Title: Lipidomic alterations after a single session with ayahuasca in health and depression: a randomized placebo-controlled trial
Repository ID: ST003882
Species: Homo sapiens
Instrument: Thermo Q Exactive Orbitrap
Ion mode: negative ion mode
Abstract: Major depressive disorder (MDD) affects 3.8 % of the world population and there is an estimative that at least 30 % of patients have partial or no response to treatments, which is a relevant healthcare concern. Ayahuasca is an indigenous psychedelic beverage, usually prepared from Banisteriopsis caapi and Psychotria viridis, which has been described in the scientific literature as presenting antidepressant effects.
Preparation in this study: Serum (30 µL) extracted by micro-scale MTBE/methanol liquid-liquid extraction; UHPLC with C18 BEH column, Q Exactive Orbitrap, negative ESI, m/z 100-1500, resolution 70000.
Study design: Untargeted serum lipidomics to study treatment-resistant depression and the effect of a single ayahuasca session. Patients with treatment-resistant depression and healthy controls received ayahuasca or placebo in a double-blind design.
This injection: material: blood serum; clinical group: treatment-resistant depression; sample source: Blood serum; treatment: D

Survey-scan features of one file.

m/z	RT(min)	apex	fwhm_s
345.2282	12.22	5.7e5	62
127.0764	12.22	4.0e5	91
309.2051	12.22	3.8e5	71
409.4050	12.22	3.4e5	48
187.0098	12.22	3.2e5	9
261.1344	12.22	3.2e5	34
669.2952	12.22	2.5e5	6
484.3124	12.22	2.2e5	4
154.9474	12.22	2.1e5	10
661.5485	12.23	5.8e5	68
389.1820	12.23	5.8e5	87
298.2468	12.23	5.7e5	75
215.1652	12.23	4.0e5	70
283.1552	12.23	3.9e5	103
333.1919	12.23	3.7e5	101
615.3237	12.23	3.0e5	23
377.2182	12.23	2.9e5	23
438.1981	12.23	2.6e5	14
135.0452	12.23	2.3e5	12
267.2330	12.23	2.0e5	4
221.1547	12.23	1.8e5	9
507.4779	12.25	5.4e5	64
359.2076	12.25	4.9e5	78
257.1760	12.25	3.3e5	59
509.2522	12.25	3.0e5	14
365.2359	12.25	2.7e5	10
214.1086	12.25	2.4e5	9
233.1030	12.25	2.3e5	11
125.0431	12.25	2.1e5	8
131.0713	12.25	2.1e5	6
457.2448	12.26	3.9e5	80
515.3004	12.26	2.9e5	4
355.2126	12.26	2.9e5	5
118.9182	12.26	2.7e5	5
214.1895	12.26	2.4e5	6
353.1733	12.27	2.9e5	23
671.5768	12.27	2.6e5	9
328.1840	12.27	2.4e5	11
343.2487	12.27	2.3e5	6
411.3115	12.27	2.1e5	9
327.2177	12.28	3.6e5	50
214.1531	12.28	3.5e5	73
257.2395	12.28	2.9e5	23
297.1345	12.28	2.8e5	11
377.1821	12.28	2.8e5	7
357.1559	12.28	2.7e5	16
380.1573	12.28	2.5e5	9
187.0612	12.28	2.3e5	7
517.2648	12.28	2.2e5	6
381.1319	12.28	2.1e5	6
381.2624	12.29	5.2e5	95
309.1737	12.29	4.9e5	103
187.1339	12.29	4.1e5	110
211.0976	12.29	3.0e5	29
547.3111	12.29	2.7e5	25
475.1750	12.29	2.5e5	4
227.1290	12.31	5.2e5	95
173.1182	12.31	5.0e5	86
313.2747	12.31	3.5e5	23
644.5581	12.31	3.3e5	7
369.1918	12.31	3.2e5	5
353.2696	12.31	2.8e5	6
475.2908	12.31	2.7e5	11
320.1098	12.31	2.6e5	7
422.2051	12.31	2.4e5	10
451.4520	12.31	2.3e5	9
255.2257	12.31	1.9e5	8
159.1026	12.32	2.9e5	61
492.2453	12.32	2.9e5	7
395.3527	12.32	1.9e5	8
429.2493	12.33	4.0e5	102
525.2471	12.33	2.7e5	17
225.1497	12.33	2.0e5	3
266.1514	12.34	4.3e5	103
359.2439	12.34	2.6e5	29
341.1606	12.34	2.5e5	14
353.3423	12.34	2.4e5	6
144.1111	12.34	2.2e5	8
202.0293	12.35	4.9e5	11
385.1873	12.35	4.1e5	52
408.1896	12.35	3.7e5	97
110.9758	12.35	3.0e5	53
418.2154	12.35	2.7e5	6
341.2063	12.35	2.5e5	20
323.1264	12.35	2.4e5	4
203.0925	12.35	2.3e5	5
361.1506	12.35	2.1e5	9
431.1914	12.35	2.1e5	6
467.3126	12.37	4.6e5	7
108.9965	12.37	3.9e5	33
355.2853	12.37	3.7e5	68
353.3060	12.37	3.2e5	62
203.0298	12.37	2.8e5	7
397.2239	12.37	2.7e5	9
253.1074	12.37	2.6e5	8
471.2592	12.37	2.5e5	11
173.0042	12.37	2.2e5	7
668.6020	12.37	2.1e5	3
399.2748	12.38	2.2e5	7
361.2233	12.39	4.4e5	117
200.1737	12.39	3.9e5	99
198.1135	12.39	3.2e5	68
475.1746	12.39	2.2e5	4
294.1793	12.40	4.7e5	75
397.3321	12.40	3.8e5	92
347.2074	12.40	3.1e5	27
355.1761	12.40	2.7e5	14
341.2227	12.40	2.7e5	16
483.1733	12.40	2.6e5	10
362.9818	12.40	2.5e5	7
225.1134	12.41	5.8e5	81
194.9886	12.41	3.5e5	9
245.1394	12.41	3.4e5	98
283.1185	12.41	3.1e5	43
409.4049	12.41	2.6e5	22
477.2335	12.41	2.4e5	6
510.2555	12.41	2.4e5	6
452.2137	12.41	2.2e5	14
261.1708	12.41	2.2e5	10
149.0608	12.41	2.2e5	4
226.1450	12.43	5.7e5	108
153.0921	12.43	3.8e5	118
217.0137	12.43	3.0e5	19
118.9182	12.43	2.7e5	9
339.1578	12.43	2.5e5	19
186.0311	12.43	2.5e5	13
478.2292	12.44	3.1e5	19
243.1964	12.44	2.9e5	16
621.0008	12.44	2.5e5	16
561.2888	12.44	2.3e5	6
321.1555	12.45	3.6e5	27
139.0765	12.45	3.4e5	63
778.5871	12.45	3.2e5	6
311.1499	12.45	3.1e5	12
287.9943	12.45	2.9e5	28
141.0112	12.45	2.7e5	20
425.2760	12.45	2.6e5	26
293.0800	12.45	2.5e5	11
343.2490	12.45	2.1e5	6
186.1136	12.46	5.4e5	113
767.5417	12.46	4.1e5	18
343.2124	12.46	3.7e5	85
216.9919	12.46	3.1e5	6
381.1320	12.46	2.8e5	27
271.1553	12.46	2.7e5	24
389.2904	12.46	2.7e5	15
509.2519	12.46	2.5e5	7
427.2332	12.46	2.2e5	8
214.1894	12.46	2.1e5	12
216.9945	12.46	2.1e5	6
247.1186	12.46	2.1e5	5
159.9756	12.47	5.4e5	66
184.0979	12.47	3.6e5	85
203.0926	12.47	2.6e5	57
487.2906	12.47	2.5e5	6
531.2814	12.47	2.4e5	9
287.0448	12.47	2.2e5	10
281.1746	12.47	2.1e5	4
425.1584	12.47	2.1e5	9
380.1573	12.47	2.1e5	8
397.2445	12.47	2.0e5	9
239.1288	12.49	5.1e5	82
341.1369	12.49	4.7e5	104
203.9826	12.49	2.2e5	9
129.0306	12.49	2.1e5	6
202.0294	12.50	4.8e5	5
466.4343	12.50	2.4e5	4
411.2152	12.50	2.4e5	4
531.3166	12.50	2.3e5	6
387.2391	12.50	2.2e5	5
126.9050	12.50	2.2e5	14
253.1073	12.52	2.7e5	11
369.2646	12.52	2.2e5	13
431.1913	12.52	2.1e5	4
406.2711	12.52	1.9e5	10
295.1534	12.52	1.9e5	6
360.0167	12.53	3.2e5	35
401.2541	12.53	3.0e5	16
379.2511	12.53	2.6e5	5
394.2704	12.53	2.3e5	9
245.1757	12.53	2.1e5	9
297.1705	12.53	2.1e5	9
135.0452	12.53	2.0e5	9
282.2519	12.53	2.0e5	7
533.2956	12.53	2.0e5	6
305.1606	12.54	4.5e5	98
269.1396	12.54	3.3e5	16
234.9757	12.54	3.2e5	37
241.0717	12.54	3.2e5	38
319.1398	12.54	2.6e5	41
445.2079	12.54	2.5e5	14
469.1575	12.54	2.3e5	14
137.0608	12.54	2.2e5	4
351.2518	12.54	2.1e5	14
467.3135	12.56	3.6e5	12
351.1576	12.56	2.9e5	23
475.2908	12.56	2.5e5	6
291.1450	12.56	2.1e5	12
447.0352	12.56	2.0e5	6
399.2749	12.57	2.2e5	7
